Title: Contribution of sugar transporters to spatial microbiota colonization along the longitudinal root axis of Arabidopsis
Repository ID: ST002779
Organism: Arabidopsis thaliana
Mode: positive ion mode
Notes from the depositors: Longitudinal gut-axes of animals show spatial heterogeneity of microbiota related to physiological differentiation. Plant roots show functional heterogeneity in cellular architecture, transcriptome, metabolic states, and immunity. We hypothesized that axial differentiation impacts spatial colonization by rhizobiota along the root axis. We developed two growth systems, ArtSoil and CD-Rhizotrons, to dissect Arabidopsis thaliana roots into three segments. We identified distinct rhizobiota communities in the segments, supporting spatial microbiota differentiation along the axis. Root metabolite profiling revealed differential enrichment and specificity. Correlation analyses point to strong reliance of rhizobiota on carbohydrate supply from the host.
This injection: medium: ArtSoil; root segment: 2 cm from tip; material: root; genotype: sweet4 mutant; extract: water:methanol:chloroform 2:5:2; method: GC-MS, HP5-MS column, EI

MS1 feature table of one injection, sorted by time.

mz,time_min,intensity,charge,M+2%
95.0,5.59,1.8e3,-,-
157.0,5.62,1.5e3,-,-
129.0,5.63,2.3e3,-,-
265.0,5.63,4.9e3,1,29
249.0,5.63,3.4e3,-,-
192.9,5.63,1.6e3,-,-
250.9,5.63,1.3e3,-,-
125.0,5.63,1.2e3,-,-
204.9,5.63,1.2e3,-,-
307.0,5.64,1.5e3,-,-
98.1,5.66,3.5e3,-,-
112.1,5.66,2.3e3,-,-
99.0,5.66,2.3e3,-,-
104.0,5.66,8.9e3,-,-
89.0,5.66,7.9e3,-,-
119.0,5.66,6.4e3,-,-
84.1,5.66,5.8e3,-,-
204.0,5.67,1.2e3,-,-
160.0,5.71,1.9e3,-,-
163.0,5.73,2.0e3,-,-
137.0,5.73,1.5e3,-,-
167.0,5.73,2.7e3,-,-
155.0,5.73,2.2e3,-,-
220.0,5.73,1.4e3,-,-
221.0,5.73,1.2e3,-,-
274.0,5.73,1.3e3,-,-
113.1,5.75,9.6e3,-,-
112.1,5.75,5.4e3,-,-
84.1,5.75,4.5e3,-,-
156.1,5.75,1.5e3,-,-
129.0,5.76,3.3e3,-,-
155.0,5.77,1.4e3,-,-
154.0,5.77,1.9e3,-,-
129.1,5.79,3.7e3,-,-
99.1,5.79,6.2e3,-,-
98.1,5.79,5.1e3,-,-
83.0,5.79,2.9e3,-,-
251.0,5.82,3.0e3,1,-
163.0,5.82,1.1e3,-,-
190.1,5.83,1.6e3,-,-
